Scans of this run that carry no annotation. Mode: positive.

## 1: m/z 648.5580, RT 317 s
337.2530 (14), 343.2567 (4), 355.2650 (83), 373.2728 (85), 391.2845 (100), 631.5259 (16), 648.5568 (52)

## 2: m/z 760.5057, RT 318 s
184.0726 (17), 701.5602 (10), 702.5635 (100)

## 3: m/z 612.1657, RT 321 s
207.0306 (11), 207.0432 (3), 223.0593 (24), 281.0493 (83), 297.0832 (56), 299.0623 (10), 355.0706 (79), 371.0919 (4), 373.0793 (13), 577.1189 (4), 595.1077 (5), 595.1364 (24), 612.1622 (100)

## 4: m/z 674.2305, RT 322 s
355.2675 (7), 614.1810 (100), 616.1788 (98), 616.2145 (8), 657.5280 (5), 674.2371 (28)

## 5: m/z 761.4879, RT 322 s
163.1114 (2), 179.1057 (3), 184.0719 (4), 219.1738 (58), 550.4948 (7), 632.3375 (28), 688.3939 (26), 703.5637 (8), 744.4573 (19), 761.4818 (100)

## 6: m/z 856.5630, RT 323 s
59.0602 (1), 59.0649 (2), 184.0729 (7), 207.9905 (2), 222.0907 (1), 575.2521 (1), 579.5220 (3), 671.4355 (1), 671.5021 (12), 673.4687 (3), 697.4908 (1), 702.4742 (1), 723.5367 (2), 739.5068 (2), 761.5033 (1), 788.2738 (1), 797.5279 (1), 798.5679 (4), 810.5768 (1), 828.5490 (2), 839.4993 (1), 839.5388 (5), 839.6465 (1), 856.5653 (100)

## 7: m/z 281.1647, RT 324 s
121.0269 (4), 149.0223 (64), 150.0250 (79), 151.0273 (100), 206.0885 (9), 207.0925 (17), 281.1646 (25)

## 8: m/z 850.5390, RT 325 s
184.0734 (2), 645.4808 (1), 667.4667 (14), 791.4598 (14), 832.5861 (9), 850.5439 (100)

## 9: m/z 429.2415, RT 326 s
137.0937 (5), 149.0922 (9), 163.1096 (18), 165.0909 (100), 177.0903 (10), 189.1237 (5), 191.1070 (13), 205.1211 (17), 219.1396 (9), 233.1528 (8), 247.1686 (6), 275.2033 (6), 289.2126 (5), 345.2779 (4), 383.3412 (4), 387.3697 (4), 401.3408 (9), 411.3634 (10), 429.2431 (75)

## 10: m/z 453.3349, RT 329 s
102.1242 (2), 187.0340 (23), 352.3597 (2), 435.3729 (6), 453.3333 (100)

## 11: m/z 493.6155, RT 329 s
57.0763 (4), 60.0879 (6), 101.1182 (10), 102.1259 (100), 103.0852 (33), 103.1309 (30), 149.0251 (26), 150.0320 (4), 367.3656 (20), 368.3916 (4), 391.2807 (11), 392.2922 (20), 430.3733 (28), 445.3716 (12), 492.0380 (20)

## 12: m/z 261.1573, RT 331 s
98.9766 (100), 99.9861 (35), 140.0010 (23), 141.0078 (18), 159.0391 (19), 159.9928 (6), 160.0354 (50), 201.0657 (32), 219.0614 (22), 220.1019 (55), 243.1277 (15), 244.1191 (15)

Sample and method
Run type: pooled QC
Dataset: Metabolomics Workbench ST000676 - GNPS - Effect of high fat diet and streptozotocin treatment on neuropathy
